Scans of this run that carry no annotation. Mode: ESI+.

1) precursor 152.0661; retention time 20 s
80.0243|6
82.0376|2
98.9869|2
107.0350|6
110.0346|24
111.0362|3
134.0443|3
135.0304|100
136.0329|6

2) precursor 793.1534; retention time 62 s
137.0950|4
154.1224|24
155.1258|2
172.1331|100
173.1356|13

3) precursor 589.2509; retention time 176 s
129.1052|9
307.0845|10
349.1806|6
351.1111|7
369.1195|6
393.2101|5
395.1380|4
414.1563|6
437.2405|4
457.1668|6
481.2650|14
482.2689|6
558.0178|8
589.2536|100

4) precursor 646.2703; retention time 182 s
89.0613|7
133.0841|6
153.0220|11
393.2083|6
413.1413|5
525.2840|8
633.2755|100
634.2829|17
643.1741|5
644.0109|32

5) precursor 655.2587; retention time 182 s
120.0800|1
180.0762|1
181.0245|2
286.1530|1
622.0225|4
635.2695|4
636.2875|3
655.2571|100

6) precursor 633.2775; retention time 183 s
153.0668|6
181.0253|5
307.0871|10
351.1074|6
395.1333|6
413.1395|8
437.2345|10
457.1699|8
481.2678|6
483.1902|6
525.2899|24
526.2877|6
633.2750|100

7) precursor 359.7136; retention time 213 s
89.0595|100
131.0698|17
133.0868|53
144.0748|14
145.0172|16
174.0738|20
177.1123|18
183.0793|19
207.0519|12
233.0676|27
240.1153|12
251.0820|24
277.0918|22
337.6744|13

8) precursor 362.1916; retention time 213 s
89.0599|36
120.0801|27
133.0855|42
146.0574|12
166.0854|15
259.1530|13
362.1898|100

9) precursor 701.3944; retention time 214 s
86.0975|1
133.0883|1
186.1309|1
198.1277|1
644.0115|3
701.3937|100

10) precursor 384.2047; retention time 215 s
89.0606|9
133.0853|10
144.0788|2
177.1127|8
180.1021|4
189.0462|2
221.1377|2
233.0681|2
243.1478|4
303.1767|2
381.1867|2
381.7016|4
382.1979|2
384.2042|100

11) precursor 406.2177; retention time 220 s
89.0594|13
90.0634|1
122.0646|1
133.0851|12
144.0773|2
177.1116|7
189.0434|2
221.1389|2
233.0695|2
287.1462|1
403.2077|2
403.7079|4
404.2088|1
406.2174|100

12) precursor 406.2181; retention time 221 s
89.0598|18
129.1032|3
133.0867|12
163.1255|2
166.0892|4
177.1136|6
233.0719|5
403.2058|6
403.7123|6
406.2179|100

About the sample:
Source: Homo sapiens
Instrument: maXis
Preparation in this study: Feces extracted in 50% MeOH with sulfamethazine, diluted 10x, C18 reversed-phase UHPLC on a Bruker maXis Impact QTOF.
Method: C18 RP-UHPLC, Bruker maXis Impact
Extract: 50% methanol
Clinical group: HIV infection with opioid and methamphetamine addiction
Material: feces
Treatment: with buffer
Project: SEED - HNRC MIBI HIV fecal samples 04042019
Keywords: CMI, SEED, HIV, fecal, Human
